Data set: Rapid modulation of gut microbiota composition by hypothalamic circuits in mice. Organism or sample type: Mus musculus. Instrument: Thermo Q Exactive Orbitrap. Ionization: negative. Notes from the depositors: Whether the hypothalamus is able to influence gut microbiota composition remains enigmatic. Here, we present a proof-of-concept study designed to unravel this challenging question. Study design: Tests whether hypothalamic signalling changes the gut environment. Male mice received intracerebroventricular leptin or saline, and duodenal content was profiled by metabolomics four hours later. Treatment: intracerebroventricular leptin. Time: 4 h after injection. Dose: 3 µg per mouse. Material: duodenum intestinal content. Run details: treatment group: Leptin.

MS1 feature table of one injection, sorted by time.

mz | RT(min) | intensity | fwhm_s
159.8796 | 9.39 | 1.8e5 | 19
399.2250 | 9.39 | 1.7e5 | 13
160.8501 | 9.39 | 1.7e5 | 16
417.2354 | 9.39 | 1.6e5 | 16
455.1736 | 9.39 | 1.3e5 | 16
295.1064 | 9.39 | 1.2e5 | 10
419.1966 | 9.39 | 1.1e5 | 19
183.0051 | 9.39 | 7.6e4 | 68
100.0048 | 9.39 | 6.3e4 | 58
139.0049 | 9.39 | 5.8e4 | 23
310.9316 | 9.39 | 5.7e4 | 13
91.0228 | 9.39 | 4.2e4 | 16
165.0349 | 9.45 | 7.4e5 | 13
423.2013 | 9.45 | 6.5e5 | 13
272.0619 | 9.45 | 5.7e5 | 13
209.0671 | 9.45 | 4.8e5 | 19
468.1687 | 9.45 | 3.9e5 | 13
258.1092 | 9.45 | 3.3e5 | 16
190.9293 | 9.45 | 2.7e5 | 64
255.0721 | 9.45 | 1.1e5 | 13
185.8665 | 9.45 | 1.1e5 | 23
161.8768 | 9.45 | 1.0e5 | 19
194.1041 | 9.45 | 9.3e4 | 36
229.0058 | 9.45 | 9.0e4 | 19
451.2195 | 9.45 | 7.4e4 | 16
225.0830 | 9.45 | 7.1e4 | 16
388.2283 | 9.45 | 6.5e4 | 13
138.8613 | 9.45 | 5.9e4 | 45
214.8805 | 9.45 | 5.8e4 | 13
162.8955 | 9.45 | 4.5e4 | 29
144.9245 | 9.45 | 3.9e4 | 46
444.2459 | 9.50 | 3.1e5 | 26
289.0690 | 9.50 | 2.7e5 | 26
299.0982 | 9.50 | 1.8e5 | 13
223.0859 | 9.50 | 1.8e5 | 16
279.0982 | 9.50 | 1.8e5 | 10
138.9718 | 9.50 | 1.6e5 | 36
162.9835 | 9.50 | 1.1e5 | 42
569.0964 | 9.50 | 8.4e4 | 10
69.0094 | 9.50 | 6.9e4 | 16
222.0268 | 9.50 | 5.5e4 | 39
127.0049 | 9.50 | 5.4e4 | 23
454.2666 | 9.55 | 3.6e5 | 13
415.2197 | 9.55 | 3.0e5 | 26
146.0833 | 9.55 | 2.6e5 | 10
494.2364 | 9.55 | 1.4e5 | 16
84.9912 | 9.55 | 9.7e4 | 119
292.1396 | 9.55 | 6.4e4 | 13
82.9465 | 9.55 | 6.1e4 | 71
172.8688 | 9.55 | 5.2e4 | 19
254.0153 | 9.61 | 6.6e5 | 35
210.9321 | 9.61 | 5.9e5 | 16
130.9584 | 9.61 | 5.7e5 | 45
245.1143 | 9.61 | 5.5e5 | 19
172.9587 | 9.61 | 4.4e5 | 16
460.2201 | 9.61 | 2.8e5 | 13
320.1287 | 9.61 | 2.5e5 | 13
82.9546 | 9.61 | 2.4e5 | 45
414.2356 | 9.61 | 2.0e5 | 13
498.2904 | 9.61 | 1.7e5 | 16
344.1833 | 9.61 | 1.6e5 | 16
209.9346 | 9.61 | 1.6e5 | 16
130.9312 | 9.61 | 1.3e5 | 80
541.2979 | 9.61 | 1.2e5 | 13
72.9932 | 9.61 | 1.1e5 | 67
170.8718 | 9.61 | 8.8e4 | 19
238.0208 | 9.61 | 8.5e4 | 45
336.1565 | 9.61 | 7.5e4 | 19
94.9725 | 9.61 | 7.4e4 | 67
177.0414 | 9.61 | 6.2e4 | 35
118.9053 | 9.61 | 6.2e4 | 39
116.9084 | 9.61 | 6.1e4 | 51
107.9950 | 9.61 | 5.3e4 | 23
166.0155 | 9.61 | 5.2e4 | 23
114.9911 | 9.61 | 4.5e4 | 32
109.0419 | 9.61 | 4.2e4 | 54
219.9635 | 9.61 | 4.1e4 | 16
385.2093 | 9.66 | 7.4e5 | 13
316.1514 | 9.66 | 6.0e5 | 13
459.2458 | 9.66 | 6.0e5 | 13
642.3480 | 9.66 | 5.5e5 | 13
406.1946 | 9.66 | 5.0e5 | 13
302.1720 | 9.66 | 3.5e5 | 16
133.0207 | 9.66 | 2.6e5 | 64
133.0101 | 9.66 | 2.4e5 | 35
403.2204 | 9.66 | 2.4e5 | 10
235.9539 | 9.66 | 2.3e5 | 16
559.3101 | 9.66 | 2.2e5 | 13
160.0447 | 9.66 | 1.9e5 | 48
290.1178 | 9.66 | 1.9e5 | 23
66.0097 | 9.66 | 1.7e5 | 94
472.2410 | 9.66 | 1.5e5 | 13
113.9902 | 9.66 | 1.5e5 | 93
144.9929 | 9.66 | 1.3e5 | 90
178.9782 | 9.66 | 1.3e5 | 77
356.1053 | 9.66 | 1.2e5 | 23
133.0222 | 9.66 | 1.1e5 | 19
229.0061 | 9.66 | 9.8e4 | 67
96.0099 | 9.66 | 9.5e4 | 93
157.9772 | 9.66 | 8.6e4 | 26
91.9908 | 9.66 | 7.5e4 | 110
141.9868 | 9.66 | 7.1e4 | 58
183.0002 | 9.66 | 6.6e4 | 38
159.0673 | 9.66 | 5.7e4 | 80
357.2144 | 9.71 | 5.8e5 | 13
219.0813 | 9.71 | 5.7e5 | 16
150.0240 | 9.71 | 5.3e5 | 13
488.2718 | 9.71 | 4.6e5 | 13
314.1720 | 9.71 | 4.2e5 | 13
370.1210 | 9.71 | 3.1e5 | 19
253.0960 | 9.71 | 3.0e5 | 23
512.2682 | 9.71 | 2.1e5 | 29
91.0264 | 9.71 | 1.9e5 | 23
595.2443 | 9.71 | 1.9e5 | 13
169.0516 | 9.71 | 1.9e5 | 135
294.1227 | 9.71 | 1.4e5 | 13
350.1487 | 9.71 | 1.3e5 | 10
456.2460 | 9.71 | 1.1e5 | 16
631.3322 | 9.71 | 1.0e5 | 13
277.1191 | 9.71 | 9.7e4 | 16
193.9973 | 9.71 | 8.3e4 | 13
270.1456 | 9.71 | 5.5e4 | 32
126.9063 | 9.71 | 4.7e4 | 36
182.9235 | 9.71 | 3.4e4 | 54
278.1143 | 9.77 | 5.8e5 | 10
463.1865 | 9.77 | 4.7e5 | 13
330.1669 | 9.77 | 3.9e5 | 29
359.1935 | 9.77 | 3.7e5 | 16
470.2613 | 9.77 | 2.9e5 | 13
395.1705 | 9.77 | 2.3e5 | 16
545.2923 | 9.77 | 2.0e5 | 16
287.0798 | 9.77 | 1.6e5 | 16
142.9828 | 9.77 | 1.4e5 | 45
313.0531 | 9.77 | 1.3e5 | 19
368.1592 | 9.77 | 1.2e5 | 19
462.2021 | 9.77 | 9.6e4 | 26
94.0121 | 9.77 | 7.1e4 | 36
277.0507 | 9.77 | 6.8e4 | 41
159.9730 | 9.77 | 5.6e4 | 35
118.0061 | 9.77 | 5.2e4 | 83
91.0276 | 9.82 | 3.1e5 | 25
585.2885 | 9.82 | 2.9e5 | 13
292.1299 | 9.82 | 2.2e5 | 13
215.5363 | 9.82 | 1.4e5 | 16
304.1298 | 9.82 | 1.0e5 | 10
112.9886 | 9.82 | 8.7e4 | 83
192.9295 | 9.82 | 5.8e4 | 61
161.0466 | 9.88 | 7.0e5 | 13
71.0139 | 9.88 | 6.1e5 | 41
68.9958 | 9.88 | 4.6e5 | 13
119.0362 | 9.88 | 4.6e5 | 13
113.0257 | 9.88 | 4.5e5 | 13
143.0361 | 9.88 | 4.3e5 | 13
131.0362 | 9.88 | 2.1e5 | 147
341.1830 | 9.88 | 2.1e5 | 26
445.2300 | 9.88 | 2.0e5 | 16
428.2511 | 9.88 | 1.9e5 | 13
326.1305 | 9.88 | 1.1e5 | 29
377.1496 | 9.88 | 1.1e5 | 10
206.0498 | 9.88 | 8.6e4 | 13
85.0299 | 9.88 | 8.4e4 | 32
88.9886 | 9.88 | 8.4e4 | 89
84.9517 | 9.88 | 6.4e4 | 83
132.9739 | 9.88 | 5.8e4 | 70
305.0450 | 9.88 | 4.2e4 | 28
401.2041 | 9.93 | 4.7e5 | 13
702.3697 | 9.93 | 4.1e5 | 10
394.1621 | 9.93 | 3.8e5 | 16
329.1829 | 9.93 | 3.6e5 | 16
332.1825 | 9.93 | 3.3e5 | 19
324.1331 | 9.93 | 3.0e5 | 16
235.9263 | 9.93 | 2.7e5 | 29
412.2201 | 9.93 | 2.5e5 | 16
358.1174 | 9.93 | 1.8e5 | 16
365.1594 | 9.93 | 1.5e5 | 16
391.1651 | 9.93 | 1.3e5 | 13
474.2562 | 9.93 | 1.3e5 | 13
351.1528 | 9.93 | 1.3e5 | 13
92.0107 | 9.93 | 9.1e4 | 38
129.9375 | 9.93 | 8.2e4 | 61
163.0412 | 9.93 | 7.5e4 | 42
122.9769 | 9.93 | 7.1e4 | 77
459.1360 | 9.93 | 5.5e4 | 22
386.2042 | 9.98 | 6.7e5 | 13
444.2460 | 9.98 | 2.6e5 | 13
228.9990 | 9.98 | 2.3e5 | 38
480.2220 | 9.98 | 1.9e5 | 16
517.2409 | 9.98 | 1.3e5 | 13
302.0726 | 9.98 | 8.7e4 | 51
553.2988 | 9.98 | 3.0e4 | 38
163.0816 | 10.04 | 6.2e5 | 9
164.8371 | 10.09 | 7.4e5 | 29
259.1295 | 10.09 | 5.3e5 | 13
259.8157 | 10.09 | 4.1e5 | 13
409.1856 | 10.09 | 2.5e5 | 13
133.0105 | 10.09 | 2.4e5 | 38
338.1488 | 10.09 | 1.9e5 | 13
231.9363 | 10.09 | 1.9e5 | 29
249.0913 | 10.09 | 1.7e5 | 9
296.9814 | 10.09 | 1.3e5 | 22
346.1621 | 10.09 | 1.2e5 | 38
310.9315 | 10.09 | 7.5e4 | 16
408.8807 | 10.09 | 7.0e4 | 32
340.1461 | 10.09 | 5.4e4 | 16
378.1630 | 10.14 | 5.3e5 | 13
132.9930 | 10.14 | 3.0e5 | 832
389.2040 | 10.14 | 2.3e5 | 29
390.8702 | 10.14 | 1.7e5 | 38
300.1563 | 10.14 | 9.1e4 | 28
137.0255 | 10.14 | 5.9e4 | 47
325.0413 | 10.14 | 3.5e4 | 25
157.0377 | 10.14 | 3.1e4 | 19
487.2513 | 10.19 | 5.3e5 | 13
267.9524 | 10.19 | 2.6e5 | 67
403.2196 | 10.19 | 2.5e5 | 13
400.2202 | 10.19 | 2.4e5 | 13
472.2407 | 10.19 | 1.9e5 | 13
273.0199 | 10.19 | 1.7e5 | 47
66.0097 | 10.19 | 1.5e5 | 38
360.1776 | 10.19 | 1.1e5 | 19
120.0711 | 10.19 | 1.1e5 | 16
442.2306 | 10.19 | 9.8e4 | 19
175.9426 | 10.19 | 9.0e4 | 41
327.0937 | 10.19 | 7.2e4 | 13
115.0413 | 10.19 | 5.6e4 | 54
159.0786 | 10.19 | 3.7e4 | 19
165.0205 | 10.19 | 3.4e4 | 19
171.0675 | 10.19 | 2.6e4 | 32
187.8617 | 10.25 | 4.1e5 | 29
248.9218 | 10.25 | 4.0e5 | 32
244.1302 | 10.25 | 3.6e5 | 13
345.1781 | 10.25 | 2.2e5 | 25
186.9346 | 10.25 | 2.2e5 | 54
203.9372 | 10.25 | 2.0e5 | 80
184.9935 | 10.25 | 2.0e5 | 16
532.2615 | 10.25 | 1.4e5 | 13
486.2562 | 10.25 | 9.1e4 | 16
185.9482 | 10.25 | 9.1e4 | 54
435.1882 | 10.25 | 8.3e4 | 13
163.8405 | 10.25 | 7.1e4 | 22
142.9450 | 10.25 | 7.0e4 | 64
416.2149 | 10.25 | 6.2e4 | 35
90.9855 | 10.25 | 6.0e4 | 73
255.0187 | 10.25 | 4.5e4 | 16
185.8666 | 10.25 | 4.3e4 | 22
159.8797 | 10.25 | 4.2e4 | 22
115.0016 | 10.25 | 3.9e4 | 29
287.0519 | 10.30 | 6.5e5 | 13
256.0284 | 10.30 | 3.8e5 | 13
332.1251 | 10.30 | 3.6e5 | 19
233.9302 | 10.30 | 3.5e5 | 47
174.0569 | 10.30 | 2.7e5 | 13
188.9427 | 10.30 | 1.4e5 | 70
157.9322 | 10.30 | 1.3e5 | 57
245.9472 | 10.30 | 1.0e5 | 70
80.9655 | 10.30 | 7.9e4 | 35
63.9925 | 10.30 | 5.5e4 | 86
427.1778 | 10.30 | 5.5e4 | 16
183.0051 | 10.30 | 5.2e4 | 54
126.9063 | 10.30 | 4.3e4 | 25
98.9499 | 10.35 | 5.1e5 | 25
375.1884 | 10.35 | 4.8e5 | 10
236.9714 | 10.35 | 4.0e5 | 16
259.8158 | 10.35 | 3.9e5 | 13
120.0137 | 10.35 | 3.7e5 | 44
249.9422 | 10.35 | 3.6e5 | 51
208.9351 | 10.35 | 3.6e5 | 19
91.0283 | 10.35 | 3.2e5 | 25
221.9032 | 10.35 | 2.7e5 | 29
235.9539 | 10.35 | 2.1e5 | 22
160.0448 | 10.35 | 1.8e5 | 38
411.1649 | 10.35 | 1.8e5 | 10
425.1803 | 10.35 | 1.5e5 | 25
210.9322 | 10.35 | 1.3e5 | 22
112.9890 | 10.35 | 1.3e5 | 22
219.8459 | 10.35 | 1.1e5 | 13
236.0051 | 10.35 | 1.1e5 | 38
96.9611 | 10.35 | 9.5e4 | 29
173.0829 | 10.35 | 4.1e4 | 102
229.9374 | 10.41 | 6.2e5 | 60
444.2099 | 10.41 | 4.7e5 | 13
146.0292 | 10.41 | 4.4e5 | 60
116.0729 | 10.41 | 4.0e5 | 48
318.1671 | 10.41 | 3.9e5 | 25
513.2672 | 10.41 | 1.9e5 | 22
116.0366 | 10.41 | 1.6e5 | 60
354.1438 | 10.41 | 1.5e5 | 29
387.1884 | 10.41 | 1.5e5 | 22
371.1936 | 10.41 | 1.4e5 | 19
116.9299 | 10.41 | 1.4e5 | 16
124.9562 | 10.41 | 1.3e5 | 41
335.1359 | 10.41 | 1.2e5 | 13
279.2328 | 10.41 | 9.8e4 | 112
103.0047 | 10.41 | 9.3e4 | 138
73.0296 | 10.41 | 8.5e4 | 105
159.9730 | 10.41 | 6.0e4 | 22
392.1790 | 10.41 | 5.4e4 | 16
150.0362 | 10.41 | 4.6e4 | 13
143.9531 | 10.41 | 4.4e4 | 51
69.0094 | 10.41 | 4.3e4 | 51
452.1991 | 10.41 | 4.0e4 | 22
166.0155 | 10.41 | 3.4e4 | 25
118.0173 | 10.41 | 3.3e4 | 29
152.9875 | 10.41 | 2.8e4 | 38
68.9958 | 10.46 | 4.0e5 | 35
614.3169 | 10.46 | 2.7e5 | 19
144.9245 | 10.46 | 1.2e5 | 25
381.1633 | 10.46 | 1.2e5 | 10
320.1285 | 10.46 | 9.9e4 | 19
227.9371 | 10.46 | 7.5e4 | 29
100.9345 | 10.46 | 6.8e4 | 25
302.1359 | 10.46 | 5.3e4 | 38
189.9409 | 10.46 | 5.1e4 | 35
417.1991 | 10.46 | 4.8e4 | 16
135.0221 | 10.46 | 3.6e4 | 67
186.0781 | 10.46 | 2.8e4 | 32
133.0209 | 10.51 | 2.9e5 | 44
388.0619 | 10.51 | 1.8e5 | 13
428.2151 | 10.51 | 1.2e5 | 16
125.0368 | 10.51 | 6.6e4 | 57
249.9218 | 10.51 | 4.3e4 | 29
185.0574 | 10.51 | 3.2e4 | 32
146.0833 | 10.56 | 3.7e5 | 16
90.9818 | 10.56 | 3.4e5 | 35
172.0988 | 10.56 | 1.8e5 | 45
190.0188 | 10.56 | 1.5e5 | 22
430.2312 | 10.56 | 1.2e5 | 13
196.0752 | 10.56 | 1.0e5 | 16
373.1732 | 10.56 | 1.0e5 | 16
112.0417 | 10.56 | 8.7e4 | 22
198.0721 | 10.56 | 3.8e4 | 12
153.0317 | 10.56 | 3.7e4 | 35
274.1404 | 10.62 | 5.5e5 | 16
195.0517 | 10.62 | 4.8e5 | 60
75.0089 | 10.62 | 3.2e5 | 249
277.0861 | 10.62 | 3.2e5 | 9
71.0139 | 10.62 | 3.0e5 | 32
258.1455 | 10.62 | 2.9e5 | 9
364.1474 | 10.62 | 1.9e5 | 9
337.1279 | 10.62 | 1.7e5 | 13
145.0517 | 10.62 | 1.4e5 | 76
310.1174 | 10.62 | 1.3e5 | 13
460.2408 | 10.62 | 1.3e5 | 9
151.0622 | 10.62 | 1.2e5 | 67
113.0006 | 10.62 | 1.1e5 | 51
239.0775 | 10.62 | 7.4e4 | 48
192.0674 | 10.62 | 6.9e4 | 28
187.0731 | 10.62 | 6.6e4 | 19
163.0412 | 10.62 | 5.7e4 | 54
126.0210 | 10.62 | 4.1e4 | 35
174.9084 | 10.67 | 5.4e5 | 9
146.0470 | 10.67 | 3.6e5 | 35
151.0272 | 10.67 | 3.2e5 | 202
125.0005 | 10.67 | 1.8e5 | 29
154.0157 | 10.67 | 1.5e5 | 32
178.0518 | 10.67 | 1.2e5 | 32
158.0832 | 10.67 | 1.1e5 | 83
144.0677 | 10.67 | 9.5e4 | 89
187.0984 | 10.67 | 7.9e4 | 80
88.0045 | 10.67 | 7.9e4 | 105
144.0313 | 10.67 | 7.4e4 | 127
122.0868 | 10.67 | 7.3e4 | 48
172.0262 | 10.67 | 7.3e4 | 35
138.0208 | 10.67 | 7.3e4 | 105
490.2515 | 10.67 | 6.8e4 | 19
139.0049 | 10.67 | 5.5e4 | 51
467.3013 | 10.67 | 4.8e4 | 86
138.0321 | 10.67 | 4.7e4 | 22
90.9810 | 10.72 | 3.2e5 | 80
290.0647 | 10.72 | 7.6e4 | 9
132.0136 | 10.72 | 6.0e4 | 28
156.0676 | 10.72 | 4.5e4 | 67
176.0396 | 10.72 | 4.3e4 | 13
185.0938 | 10.77 | 2.2e5 | 16
222.0269 | 10.77 | 1.3e5 | 44
128.9995 | 10.77 | 1.3e5 | 13
196.9475 | 10.77 | 9.2e4 | 35
190.0552 | 10.77 | 9.1e4 | 41
92.0351 | 10.77 | 5.8e4 | 67
205.0359 | 10.77 | 4.4e4 | 76
128.9653 | 10.83 | 6.6e5 | 16
118.9320 | 10.83 | 5.5e5 | 16
128.9558 | 10.83 | 4.8e5 | 16
466.8027 | 10.83 | 3.6e5 | 13
120.9290 | 10.83 | 2.6e5 | 13
317.1254 | 10.83 | 1.6e5 | 16
218.1038 | 10.83 | 1.3e5 | 32
145.9508 | 10.83 | 1.2e5 | 29
172.9865 | 10.83 | 1.1e5 | 13
180.0167 | 10.83 | 7.4e4 | 60
364.8704 | 10.83 | 6.6e4 | 16
157.0377 | 10.83 | 5.1e4 | 44
132.0679 | 10.83 | 3.6e4 | 35
548.7648 | 10.88 | 6.9e5 | 13
197.0674 | 10.88 | 1.5e5 | 70
91.0231 | 10.88 | 7.7e4 | 13
112.0247 | 10.88 | 7.6e4 | 70
281.1141 | 10.88 | 5.0e4 | 13
188.0571 | 10.88 | 5.0e4 | 35
132.9629 | 10.88 | 4.3e4 | 13
